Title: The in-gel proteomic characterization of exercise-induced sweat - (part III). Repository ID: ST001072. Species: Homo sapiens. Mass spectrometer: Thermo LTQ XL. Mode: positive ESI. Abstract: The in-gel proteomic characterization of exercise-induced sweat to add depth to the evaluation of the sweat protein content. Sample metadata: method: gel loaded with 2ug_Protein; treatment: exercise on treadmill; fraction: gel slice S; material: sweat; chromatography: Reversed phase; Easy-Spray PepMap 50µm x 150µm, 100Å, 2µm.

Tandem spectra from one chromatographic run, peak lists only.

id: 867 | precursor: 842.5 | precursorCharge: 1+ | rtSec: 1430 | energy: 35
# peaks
824.5 / 999
798.6 / 658
436.3 / 398
553.3 / 234
535.4 / 228
812.7 / 214
272.2 / 176
454.3 / 163
825.6 / 153
571.4 / 134
472.4 / 119
780.6 / 106
255.2 / 90
353.1 / 78
385.3 / 67
337.2 / 67
508.2 / 65
368.1 / 60
END

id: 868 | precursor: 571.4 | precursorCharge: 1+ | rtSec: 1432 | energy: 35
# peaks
553.3 / 999
255.0 / 783
554.4 / 295
272.2 / 264
541.4 / 150
212.1 / 147
354.3 / 125
561.6 / 120
368.3 / 105
454.4 / 79
385.2 / 71
351.3 / 64
175.1 / 58
525.1 / 54
535.0 / 51
472.4 / 48
540.6 / 45
537.4 / 35
END

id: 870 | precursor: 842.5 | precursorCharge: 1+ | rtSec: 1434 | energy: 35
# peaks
824.6 / 999
798.6 / 708
436.2 / 595
535.3 / 303
825.6 / 222
553.3 / 209
812.7 / 204
454.2 / 195
272.2 / 193
255.1 / 153
472.4 / 133
780.6 / 117
571.5 / 110
353.1 / 90
368.2 / 83
282.0 / 82
254.1 / 77
385.4 / 67
END

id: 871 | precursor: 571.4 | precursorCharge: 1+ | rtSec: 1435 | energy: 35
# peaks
553.5 / 999
255.1 / 861
561.6 / 392
554.5 / 296
272.3 / 277
368.3 / 192
541.4 / 190
552.8 / 190
212.1 / 164
354.3 / 129
535.3 / 108
562.5 / 99
454.4 / 95
385.4 / 87
439.6 / 74
472.4 / 59
525.0 / 58
175.0 / 50
END

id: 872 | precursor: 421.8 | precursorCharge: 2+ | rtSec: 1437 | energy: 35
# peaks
412.8 / 999
472.4 / 109
672.5 / 98
403.0 / 58
327.8 / 57
404.0 / 45
571.6 / 31
353.1 / 30
272.1 / 29
336.8 / 27
385.2 / 26
END

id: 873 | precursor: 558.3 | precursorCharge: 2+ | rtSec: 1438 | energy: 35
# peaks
782.5 / 999
391.9 / 776
549.3 / 524
853.5 / 493
427.3 / 451
685.4 / 445
263.0 / 313
334.1 / 220
540.4 / 155
385.2 / 91
289.2 / 75
217.1 / 74
783.5 / 64
809.4 / 63
235.2 / 58
413.1 / 51
431.3 / 48
854.6 / 45
END

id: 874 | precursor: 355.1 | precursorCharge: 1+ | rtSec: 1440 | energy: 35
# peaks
267.0 / 999
285.0 / 158
337.0 / 46
339.2 / 30
269.1 / 21
END

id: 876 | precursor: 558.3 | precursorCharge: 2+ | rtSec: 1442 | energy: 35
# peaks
782.6 / 999
391.8 / 699
549.4 / 480
853.5 / 476
685.5 / 414
427.3 / 400
263.1 / 316
334.1 / 243
540.7 / 115
783.6 / 84
289.3 / 78
217.1 / 74
385.2 / 72
235.1 / 67
540.0 / 60
413.2 / 57
809.4 / 55
854.5 / 53
END

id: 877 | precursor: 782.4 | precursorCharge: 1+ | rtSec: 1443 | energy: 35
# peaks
764.4 / 999
654.4 / 989
636.4 / 845
565.4 / 718
494.2 / 696
466.3 / 407
395.3 / 310
324.2 / 268
537.5 / 246
608.4 / 245
685.6 / 173
459.3 / 139
588.5 / 104
298.2 / 76
618.4 / 73
547.4 / 65
539.3 / 63
689.3 / 59
END

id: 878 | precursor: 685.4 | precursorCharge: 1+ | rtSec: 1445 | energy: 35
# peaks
539.3 / 999
459.4 / 748
298.2 / 733
440.4 / 558
667.4 / 521
468.4 / 472
369.4 / 366
511.4 / 362
397.2 / 273
289.2 / 261
649.4 / 248
557.4 / 218
388.4 / 173
494.1 / 167
450.4 / 163
521.3 / 160
227.1 / 152
379.3 / 138
END

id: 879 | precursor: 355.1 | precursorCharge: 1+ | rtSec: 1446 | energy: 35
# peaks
267.0 / 999
285.0 / 142
337.0 / 53
339.2 / 36
END

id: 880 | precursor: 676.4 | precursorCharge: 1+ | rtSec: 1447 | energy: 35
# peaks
658.6 / 999
502.4 / 831
389.3 / 782
270.1 / 700
258.1 / 659
512.2 / 535
276.2 / 481
530.3 / 460
657.9 / 416
401.3 / 349
240.1 / 326
288.0 / 326
494.2 / 320
628.5 / 258
399.3 / 243
631.3 / 231
646.5 / 229
243.1 / 214
END

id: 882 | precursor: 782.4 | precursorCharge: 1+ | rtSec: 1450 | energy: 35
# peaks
764.5 / 999
654.4 / 823
636.4 / 742
494.3 / 692
565.4 / 577
466.4 / 347
395.3 / 295
324.2 / 227
537.4 / 226
608.4 / 216
685.4 / 150
459.4 / 116
588.5 / 76
618.5 / 76
412.3 / 51
547.4 / 45
298.3 / 37
689.4 / 37
END

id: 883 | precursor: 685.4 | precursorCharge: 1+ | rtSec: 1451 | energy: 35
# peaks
539.4 / 999
459.4 / 737
440.3 / 668
298.1 / 625
468.3 / 457
667.4 / 437
397.2 / 429
511.2 / 310
289.2 / 226
369.3 / 214
649.4 / 213
494.4 / 194
388.3 / 185
521.3 / 180
450.2 / 179
227.1 / 175
379.1 / 174
557.4 / 172
END

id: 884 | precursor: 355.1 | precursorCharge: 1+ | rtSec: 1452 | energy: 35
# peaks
267.0 / 999
284.9 / 149
336.9 / 55
339.2 / 42
END

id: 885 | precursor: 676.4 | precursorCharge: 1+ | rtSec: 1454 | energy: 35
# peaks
658.5 / 999
389.3 / 547
502.4 / 546
512.4 / 529
276.3 / 524
258.2 / 487
270.2 / 437
494.2 / 285
401.3 / 275
530.3 / 249
288.0 / 248
484.3 / 247
399.2 / 243
485.3 / 225
657.6 / 191
383.2 / 176
243.1 / 149
640.3 / 148
END

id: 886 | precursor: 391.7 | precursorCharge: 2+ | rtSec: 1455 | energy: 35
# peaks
343.3 / 999
685.5 / 784
636.4 / 258
372.9 / 249
686.5 / 241
373.9 / 200
588.5 / 146
565.3 / 139
654.5 / 107
637.5 / 92
324.2 / 83
494.4 / 71
147.3 / 66
608.4 / 56
129.2 / 56
459.3 / 47
537.4 / 46
289.2 / 46
END

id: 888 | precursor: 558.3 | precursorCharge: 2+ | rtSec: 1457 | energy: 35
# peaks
782.5 / 999
391.9 / 734
853.5 / 551
549.4 / 532
685.5 / 413
427.2 / 387
263.1 / 302
334.0 / 215
540.5 / 145
217.1 / 78
289.2 / 77
783.7 / 74
385.2 / 65
235.0 / 56
539.7 / 56
854.6 / 55
827.5 / 46
413.3 / 43
END

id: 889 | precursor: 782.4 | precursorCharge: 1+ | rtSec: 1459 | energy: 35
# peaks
764.4 / 999
654.5 / 864
636.3 / 844
565.4 / 686
494.4 / 629
466.3 / 388
395.2 / 330
537.4 / 250
608.4 / 217
324.2 / 216
685.4 / 153
653.9 / 141
588.5 / 100
459.4 / 97
412.3 / 60
547.3 / 60
493.8 / 57
476.4 / 53
END

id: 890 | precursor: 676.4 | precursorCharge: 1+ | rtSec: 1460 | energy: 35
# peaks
502.3 / 999
658.5 / 996
258.1 / 714
512.4 / 630
276.2 / 593
389.3 / 544
530.5 / 527
657.7 / 506
288.1 / 448
270.2 / 427
401.2 / 391
494.3 / 339
628.4 / 269
243.1 / 255
485.4 / 242
373.3 / 235
399.3 / 226
529.9 / 218
END

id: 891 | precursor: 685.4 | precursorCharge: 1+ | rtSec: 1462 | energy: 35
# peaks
539.4 / 999
440.3 / 583
459.4 / 542
298.2 / 522
468.4 / 457
667.4 / 431
397.1 / 390
369.3 / 367
511.4 / 314
289.2 / 260
521.3 / 220
649.4 / 218
423.2 / 183
227.1 / 180
557.3 / 179
450.3 / 156
388.3 / 141
351.0 / 133
END

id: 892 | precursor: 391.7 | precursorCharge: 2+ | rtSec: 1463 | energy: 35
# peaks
343.3 / 999
685.5 / 745
373.0 / 298
686.6 / 278
636.4 / 277
373.9 / 238
588.4 / 181
565.3 / 136
654.4 / 106
129.1 / 100
637.5 / 90
494.3 / 86
147.0 / 76
324.3 / 67
130.1 / 63
589.4 / 50
382.6 / 48
459.5 / 41
END

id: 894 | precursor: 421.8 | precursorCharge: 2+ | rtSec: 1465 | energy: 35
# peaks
412.9 / 999
472.4 / 124
672.6 / 86
403.0 / 79
327.7 / 65
403.9 / 54
571.3 / 37
385.3 / 34
353.2 / 28
336.9 / 24
371.2 / 23
272.3 / 22
END

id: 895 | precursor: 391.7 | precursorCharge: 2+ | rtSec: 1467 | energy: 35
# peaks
343.3 / 999
685.5 / 571
374.0 / 275
373.0 / 271
636.3 / 239
686.5 / 216
565.3 / 104
130.1 / 84
588.5 / 75
654.5 / 74
129.1 / 74
459.5 / 65
147.1 / 61
494.3 / 58
349.8 / 55
381.9 / 55
637.3 / 51
344.9 / 51
END

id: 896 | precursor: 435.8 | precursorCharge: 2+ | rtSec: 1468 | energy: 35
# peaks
743.5 / 999
744.5 / 340
427.1 / 203
672.6 / 164
417.0 / 129
418.0 / 61
673.6 / 60
472.3 / 60
322.8 / 36
399.1 / 34
571.5 / 32
725.5 / 25
199.1 / 25
321.0 / 24
391.2 / 20
END

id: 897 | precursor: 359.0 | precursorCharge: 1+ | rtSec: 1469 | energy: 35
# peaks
341.0 / 999
187.2 / 191
270.0 / 150
269.1 / 80
341.9 / 65
254.1 / 65
271.2 / 54
288.0 / 51
331.2 / 49
268.1 / 48
358.9 / 47
323.1 / 41
327.1 / 40
315.2 / 34
287.0 / 28
314.3 / 27
312.9 / 27
272.1 / 26
END

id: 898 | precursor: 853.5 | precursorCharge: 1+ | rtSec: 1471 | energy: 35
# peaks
707.5 / 999
636.3 / 685
565.4 / 615
608.4 / 274
537.5 / 270
494.1 / 238
685.4 / 230
835.7 / 221
466.4 / 184
782.4 / 163
459.5 / 139
706.8 / 122
725.6 / 119
395.3 / 114
324.2 / 114
679.4 / 113
689.4 / 107
834.6 / 103
END

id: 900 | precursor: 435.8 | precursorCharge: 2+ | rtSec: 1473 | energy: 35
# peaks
743.5 / 999
744.6 / 349
426.9 / 256
672.5 / 174
417.0 / 105
472.4 / 62
417.9 / 59
725.6 / 42
673.6 / 41
571.4 / 34
322.9 / 26
771.5 / 25
399.2 / 20
END

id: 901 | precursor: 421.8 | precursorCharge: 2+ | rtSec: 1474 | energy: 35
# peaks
412.8 / 999
472.4 / 101
672.5 / 97
403.0 / 85
404.0 / 70
327.8 / 50
571.5 / 46
272.2 / 32
413.4 / 30
371.2 / 29
336.7 / 26
385.4 / 25
353.2 / 23
171.0 / 22
END

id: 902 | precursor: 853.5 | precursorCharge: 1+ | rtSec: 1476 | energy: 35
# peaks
707.5 / 999
565.4 / 805
636.4 / 773
835.6 / 409
395.3 / 368
324.2 / 281
685.5 / 267
494.3 / 256
608.4 / 223
537.3 / 221
466.3 / 209
679.5 / 188
782.5 / 144
588.5 / 131
547.5 / 114
834.7 / 102
724.9 / 89
459.0 / 74
END

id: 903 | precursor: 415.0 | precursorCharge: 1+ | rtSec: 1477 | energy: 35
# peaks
327.0 / 999
396.8 / 169
344.6 / 116
384.9 / 54
399.1 / 50
END

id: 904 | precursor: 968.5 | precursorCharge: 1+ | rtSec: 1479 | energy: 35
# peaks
853.7 / 999
782.6 / 658
822.5 / 220
634.4 / 216
636.5 / 173
951.6 / 168
565.4 / 159
705.3 / 127
950.7 / 118
707.4 / 99
764.5 / 97
563.3 / 96
680.5 / 95
494.3 / 94
654.2 / 87
804.6 / 72
950.1 / 71
733.4 / 68
END

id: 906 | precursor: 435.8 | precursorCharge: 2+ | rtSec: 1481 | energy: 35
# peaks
743.5 / 999
744.5 / 321
427.0 / 180
672.5 / 153
417.0 / 125
418.0 / 102
472.3 / 68
322.9 / 55
673.5 / 40
426.4 / 35
320.9 / 30
725.5 / 25
571.5 / 25
416.0 / 22
419.0 / 22
300.4 / 21
END

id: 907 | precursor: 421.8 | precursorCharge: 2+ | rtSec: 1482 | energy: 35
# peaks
412.8 / 999
472.4 / 102
403.0 / 100
672.5 / 94
403.9 / 70
327.8 / 60
353.1 / 39
385.2 / 38
272.1 / 34
571.6 / 29
336.8 / 29
END

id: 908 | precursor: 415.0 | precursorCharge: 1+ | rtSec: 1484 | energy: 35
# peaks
326.9 / 999
344.8 / 118
397.0 / 109
396.3 / 58
399.1 / 48
384.9 / 30
405.6 / 29
398.1 / 27
344.1 / 25
379.0 / 21
END

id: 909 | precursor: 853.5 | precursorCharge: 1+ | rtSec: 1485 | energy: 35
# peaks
707.5 / 999
636.4 / 630
565.5 / 519
835.5 / 261
685.5 / 199
537.5 / 185
494.3 / 158
395.2 / 155
679.5 / 144
782.6 / 125
608.5 / 121
725.4 / 111
324.2 / 110
466.3 / 107
689.4 / 90
459.1 / 74
448.2 / 56
468.4 / 55
END

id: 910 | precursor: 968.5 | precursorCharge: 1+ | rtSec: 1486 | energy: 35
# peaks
853.5 / 999
782.5 / 962
950.3 / 276
636.3 / 226
764.6 / 219
654.4 / 197
565.3 / 179
494.3 / 160
733.4 / 143
751.5 / 140
662.2 / 134
563.1 / 131
951.8 / 121
705.4 / 112
822.2 / 109
680.3 / 102
634.2 / 90
459.5 / 88
END

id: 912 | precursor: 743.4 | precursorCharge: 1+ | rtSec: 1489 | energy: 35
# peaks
725.5 / 999
699.6 / 493
255.1 / 231
436.1 / 183
320.2 / 154
272.3 / 140
337.1 / 134
726.6 / 104
454.5 / 101
713.7 / 95
472.3 / 79
664.6 / 64
571.5 / 61
707.6 / 58
385.4 / 55
341.2 / 51
708.5 / 44
355.2 / 43
END

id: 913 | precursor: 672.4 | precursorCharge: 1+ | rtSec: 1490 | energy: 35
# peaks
628.5 / 999
654.4 / 414
255.1 / 374
655.4 / 162
272.2 / 113
637.5 / 76
642.5 / 67
593.4 / 66
472.4 / 55
610.5 / 51
270.2 / 50
385.3 / 50
454.4 / 46
212.1 / 45
383.1 / 44
619.5 / 42
368.4 / 40
455.5 / 29
END

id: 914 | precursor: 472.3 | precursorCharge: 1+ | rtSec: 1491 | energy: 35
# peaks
255.2 / 999
272.2 / 400
454.3 / 254
442.4 / 200
175.1 / 162
212.3 / 123
158.2 / 103
254.3 / 93
455.3 / 90
140.2 / 74
436.2 / 69
280.1 / 59
453.6 / 44
437.3 / 39
393.4 / 36
385.4 / 29
430.4 / 26
230.2 / 25
END

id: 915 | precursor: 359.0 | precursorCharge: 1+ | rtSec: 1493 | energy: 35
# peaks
341.1 / 999
187.2 / 195
270.0 / 164
269.0 / 124
340.5 / 105
254.1 / 69
327.2 / 67
315.0 / 58
288.0 / 52
349.8 / 52
358.6 / 51
342.0 / 51
314.0 / 45
271.0 / 40
267.9 / 37
312.7 / 37
331.2 / 32
286.8 / 29
END

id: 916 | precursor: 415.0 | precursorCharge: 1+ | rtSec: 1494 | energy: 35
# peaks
327.1 / 999
397.0 / 141
344.8 / 70
399.0 / 50
396.3 / 46
384.7 / 44
344.1 / 24
398.0 / 23
END

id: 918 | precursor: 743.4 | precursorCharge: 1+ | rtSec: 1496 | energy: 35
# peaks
725.5 / 999
699.6 / 493
255.2 / 239
320.2 / 178
436.1 / 172
726.6 / 146
272.2 / 141
337.1 / 141
713.5 / 102
454.2 / 101
472.4 / 94
681.5 / 69
368.3 / 59
664.4 / 56
571.6 / 54
707.4 / 50
385.4 / 47
341.2 / 47
END

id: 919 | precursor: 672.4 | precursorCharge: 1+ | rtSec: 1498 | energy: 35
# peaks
628.4 / 999
654.6 / 380
255.1 / 315
655.6 / 148
272.2 / 111
653.9 / 85
637.4 / 71
270.3 / 64
642.5 / 61
472.4 / 60
368.3 / 58
593.5 / 54
385.2 / 49
610.4 / 47
212.2 / 45
636.3 / 42
383.2 / 33
619.5 / 32
END

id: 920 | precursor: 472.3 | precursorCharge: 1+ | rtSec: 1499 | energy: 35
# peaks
255.1 / 999
272.3 / 424
454.3 / 259
442.5 / 185
175.1 / 170
212.1 / 135
254.3 / 131
455.4 / 97
158.2 / 84
140.1 / 80
436.2 / 61
280.3 / 50
437.4 / 44
230.1 / 38
453.4 / 33
157.3 / 30
393.5 / 30
173.1 / 28
END

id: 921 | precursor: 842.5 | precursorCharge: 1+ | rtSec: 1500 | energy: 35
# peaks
824.7 / 999
798.6 / 719
436.2 / 531
824.1 / 289
535.3 / 271
454.3 / 234
825.7 / 208
553.4 / 204
812.7 / 177
272.3 / 170
571.5 / 163
472.4 / 123
255.2 / 104
385.3 / 101
422.2 / 97
440.2 / 95
254.0 / 94
780.6 / 81
END

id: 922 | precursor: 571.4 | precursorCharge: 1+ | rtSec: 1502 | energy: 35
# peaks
553.4 / 999
255.1 / 721
561.6 / 304
554.5 / 287
272.3 / 225
368.2 / 192
541.4 / 170
212.2 / 134
552.6 / 126
354.2 / 83
385.3 / 82
536.4 / 79
454.4 / 68
457.0 / 63
562.5 / 56
439.5 / 53
524.5 / 53
175.1 / 51
END

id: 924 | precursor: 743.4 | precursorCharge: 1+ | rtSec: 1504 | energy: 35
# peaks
725.5 / 999
699.5 / 473
255.2 / 229
320.2 / 180
436.2 / 162
337.0 / 145
272.2 / 137
726.6 / 132
713.6 / 107
454.3 / 98
472.4 / 93
254.3 / 67
681.5 / 60
664.5 / 55
571.5 / 52
385.3 / 52
355.1 / 49
707.4 / 44
END

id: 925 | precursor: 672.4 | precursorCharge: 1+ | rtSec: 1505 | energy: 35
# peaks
628.4 / 999
654.4 / 324
255.3 / 316
655.5 / 150
272.2 / 117
270.2 / 76
637.5 / 70
593.5 / 64
254.6 / 59
472.4 / 52
610.5 / 48
619.5 / 46
642.4 / 45
638.6 / 43
212.1 / 43
385.4 / 40
368.3 / 35
383.3 / 31
END

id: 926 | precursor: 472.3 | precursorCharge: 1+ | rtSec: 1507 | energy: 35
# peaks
255.1 / 999
272.2 / 338
454.2 / 238
442.3 / 165
175.1 / 165
212.1 / 112
158.1 / 90
455.4 / 81
140.1 / 67
280.2 / 63
436.3 / 43
437.4 / 39
462.7 / 38
393.3 / 27
385.4 / 27
230.1 / 22
END

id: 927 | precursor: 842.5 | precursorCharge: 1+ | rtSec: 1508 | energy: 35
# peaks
824.6 / 999
798.5 / 691
436.3 / 420
535.3 / 302
454.2 / 198
553.3 / 192
812.5 / 174
571.5 / 172
780.5 / 137
272.3 / 136
825.6 / 134
472.4 / 109
353.2 / 96
525.4 / 93
435.6 / 80
320.2 / 80
526.4 / 80
482.3 / 79
END

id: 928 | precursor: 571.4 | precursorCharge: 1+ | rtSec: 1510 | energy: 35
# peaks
553.3 / 999
255.3 / 591
554.4 / 257
561.6 / 244
541.5 / 228
272.2 / 210
212.2 / 155
368.4 / 120
535.3 / 116
354.3 / 105
254.6 / 101
175.1 / 69
562.5 / 65
440.0 / 60
454.4 / 59
385.3 / 57
540.6 / 57
552.3 / 57
END

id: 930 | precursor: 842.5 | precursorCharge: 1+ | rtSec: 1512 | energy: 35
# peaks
824.6 / 999
798.8 / 644
436.2 / 540
535.3 / 271
553.3 / 233
825.6 / 195
812.5 / 171
454.3 / 154
571.3 / 135
385.3 / 128
353.1 / 122
272.4 / 113
472.3 / 102
798.2 / 101
780.6 / 94
823.9 / 85
255.2 / 67
422.3 / 66
END

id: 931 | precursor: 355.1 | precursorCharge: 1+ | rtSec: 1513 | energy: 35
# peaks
267.0 / 999
284.9 / 154
336.9 / 61
339.1 / 41
END

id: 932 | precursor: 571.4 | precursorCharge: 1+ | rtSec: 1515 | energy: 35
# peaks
553.4 / 999
255.1 / 675
554.5 / 298
272.3 / 235
541.3 / 188
562.1 / 145
368.4 / 113
385.4 / 98
354.3 / 98
212.2 / 97
454.3 / 93
535.4 / 84
439.0 / 70
552.0 / 64
561.3 / 64
271.4 / 53
472.3 / 52
351.3 / 48
END

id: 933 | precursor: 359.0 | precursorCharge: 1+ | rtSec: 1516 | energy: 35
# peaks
341.0 / 999
270.1 / 142
187.2 / 125
269.1 / 85
327.0 / 72
288.1 / 48
331.0 / 45
254.2 / 44
342.1 / 42
323.0 / 42
349.3 / 41
268.0 / 37
271.1 / 35
350.1 / 25
315.3 / 24
298.2 / 24
287.0 / 21
END

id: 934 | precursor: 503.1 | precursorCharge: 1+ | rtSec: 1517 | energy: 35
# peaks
281.1 / 999
484.9 / 276
415.1 / 253
341.1 / 118
298.8 / 72
258.3 / 62
483.5 / 57
276.3 / 54
298.1 / 51
221.0 / 48
227.2 / 46
389.3 / 42
485.9 / 36
265.1 / 35
467.2 / 30
240.0 / 29
493.0 / 29
459.0 / 25
END

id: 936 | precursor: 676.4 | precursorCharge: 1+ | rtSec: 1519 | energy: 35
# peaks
502.3 / 999
658.6 / 909
657.9 / 868
389.2 / 849
258.2 / 802
276.3 / 735
512.3 / 714
270.1 / 664
530.3 / 609
288.0 / 508
243.1 / 387
401.4 / 381
399.2 / 374
494.3 / 347
240.2 / 304
383.1 / 279
373.4 / 257
484.5 / 232
END

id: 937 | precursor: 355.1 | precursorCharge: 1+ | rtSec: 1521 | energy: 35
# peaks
267.0 / 999
285.0 / 145
336.8 / 66
339.1 / 43
284.4 / 24
END

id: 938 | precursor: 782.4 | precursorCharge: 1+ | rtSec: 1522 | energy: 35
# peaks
764.5 / 999
654.5 / 902
636.4 / 839
494.5 / 606
565.3 / 518
466.4 / 310
395.3 / 295
608.5 / 203
537.3 / 186
324.3 / 186
685.6 / 154
763.9 / 147
459.5 / 117
297.9 / 56
588.3 / 55
388.3 / 52
367.4 / 50
493.7 / 43
END

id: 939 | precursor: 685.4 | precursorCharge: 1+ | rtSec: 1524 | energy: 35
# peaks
539.4 / 999
459.3 / 847
298.1 / 808
440.2 / 765
667.6 / 630
666.8 / 609
468.3 / 491
369.2 / 438
397.3 / 404
649.4 / 398
511.3 / 353
289.4 / 350
450.3 / 338
351.1 / 324
521.3 / 293
227.2 / 282
423.2 / 279
388.2 / 187
END

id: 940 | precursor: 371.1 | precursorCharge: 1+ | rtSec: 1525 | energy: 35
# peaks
355.1 / 999
353.0 / 350
352.3 / 82
324.9 / 51
282.1 / 51
329.9 / 48
240.9 / 47
147.0 / 46
259.2 / 39
129.1 / 37
283.1 / 34
281.0 / 30
334.9 / 29
343.2 / 28
299.1 / 27
270.9 / 25
277.1 / 22
END

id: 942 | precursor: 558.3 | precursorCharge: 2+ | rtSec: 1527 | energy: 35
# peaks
782.6 / 999
391.8 / 748
549.4 / 571
853.8 / 507
685.6 / 389
427.2 / 355
263.1 / 333
540.6 / 219
334.1 / 197
385.1 / 100
539.7 / 94
217.0 / 86
783.6 / 85
289.2 / 81
412.9 / 75
235.2 / 75
853.0 / 68
431.4 / 61
END

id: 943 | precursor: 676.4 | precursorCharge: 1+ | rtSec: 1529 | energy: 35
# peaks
658.4 / 999
389.4 / 735
258.2 / 622
502.3 / 608
512.3 / 593
276.2 / 474
288.1 / 377
270.0 / 360
399.2 / 346
401.3 / 339
530.4 / 309
494.3 / 272
417.0 / 198
485.3 / 198
373.3 / 189
243.2 / 159
467.4 / 158
222.1 / 155
END

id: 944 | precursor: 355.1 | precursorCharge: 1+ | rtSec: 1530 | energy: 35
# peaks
267.0 / 999
285.1 / 137
336.8 / 57
339.0 / 40
END

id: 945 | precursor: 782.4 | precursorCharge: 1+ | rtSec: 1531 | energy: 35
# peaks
764.6 / 999
654.5 / 885
636.4 / 830
494.2 / 736
565.4 / 640
466.3 / 329
395.2 / 318
537.4 / 262
608.4 / 254
324.2 / 229
685.5 / 213
764.0 / 180
459.4 / 145
298.1 / 97
588.5 / 86
520.4 / 63
539.4 / 56
547.4 / 54
END

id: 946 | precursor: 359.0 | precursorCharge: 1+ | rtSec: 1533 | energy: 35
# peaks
341.0 / 999
187.1 / 140
269.1 / 119
270.1 / 119
327.0 / 75
358.7 / 55
315.1 / 47
349.5 / 37
268.0 / 36
270.9 / 35
288.0 / 35
331.2 / 35
314.2 / 33
254.2 / 26
313.1 / 26
287.0 / 25
323.1 / 23
342.1 / 22
END

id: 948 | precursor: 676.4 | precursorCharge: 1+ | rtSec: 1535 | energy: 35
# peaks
658.5 / 999
502.3 / 768
389.3 / 699
258.2 / 602
276.2 / 598
512.5 / 455
401.3 / 420
270.2 / 415
530.5 / 368
494.3 / 310
288.1 / 308
657.9 / 296
373.2 / 291
399.2 / 264
240.2 / 246
628.3 / 238
484.4 / 234
243.3 / 230
END

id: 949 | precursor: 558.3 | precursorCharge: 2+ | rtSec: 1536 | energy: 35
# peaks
782.5 / 999
391.7 / 606
549.3 / 453
685.5 / 451
853.6 / 404
427.3 / 327
263.1 / 317
334.1 / 237
540.8 / 145
539.8 / 133
783.6 / 103
548.7 / 91
385.2 / 89
549.9 / 83
217.0 / 81
235.1 / 72
289.3 / 67
392.4 / 58
END

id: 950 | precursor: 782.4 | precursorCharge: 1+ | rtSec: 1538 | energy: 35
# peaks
654.4 / 999
764.6 / 724
636.4 / 643
565.4 / 624
494.3 / 623
395.1 / 344
466.3 / 260
324.2 / 196
537.5 / 196
608.5 / 171
459.5 / 159
685.4 / 141
764.0 / 132
588.5 / 78
412.3 / 66
547.4 / 54
564.7 / 50
476.4 / 42
END

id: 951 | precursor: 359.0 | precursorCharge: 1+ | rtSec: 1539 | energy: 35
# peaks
341.0 / 999
270.0 / 137
269.0 / 119
187.1 / 100
271.1 / 59
342.1 / 51
327.0 / 49
268.0 / 45
254.0 / 43
288.1 / 36
315.1 / 34
287.2 / 34
358.9 / 32
343.0 / 31
349.6 / 30
296.1 / 28
331.3 / 26
314.2 / 26
END

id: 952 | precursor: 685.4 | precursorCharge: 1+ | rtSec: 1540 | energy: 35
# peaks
539.4 / 999
298.2 / 735
440.2 / 670
459.4 / 659
667.5 / 585
397.3 / 499
468.3 / 478
369.4 / 358
649.4 / 249
666.8 / 243
511.4 / 243
289.1 / 208
557.3 / 179
450.3 / 175
313.2 / 163
388.4 / 160
351.2 / 143
423.4 / 136
END

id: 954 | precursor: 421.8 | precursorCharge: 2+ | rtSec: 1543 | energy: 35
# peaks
412.9 / 999
403.0 / 110
472.3 / 105
672.5 / 103
404.0 / 85
327.9 / 48
571.4 / 41
272.2 / 37
385.2 / 36
371.2 / 25
336.9 / 24
353.3 / 22
END

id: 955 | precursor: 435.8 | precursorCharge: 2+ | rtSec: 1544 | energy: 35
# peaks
743.6 / 999
744.7 / 312
417.0 / 259
427.0 / 194
672.5 / 156
417.9 / 150
472.4 / 75
323.0 / 59
673.5 / 54
320.9 / 50
399.1 / 49
426.2 / 42
322.0 / 33
340.8 / 32
571.4 / 29
725.6 / 25
389.0 / 25
391.1 / 25
END
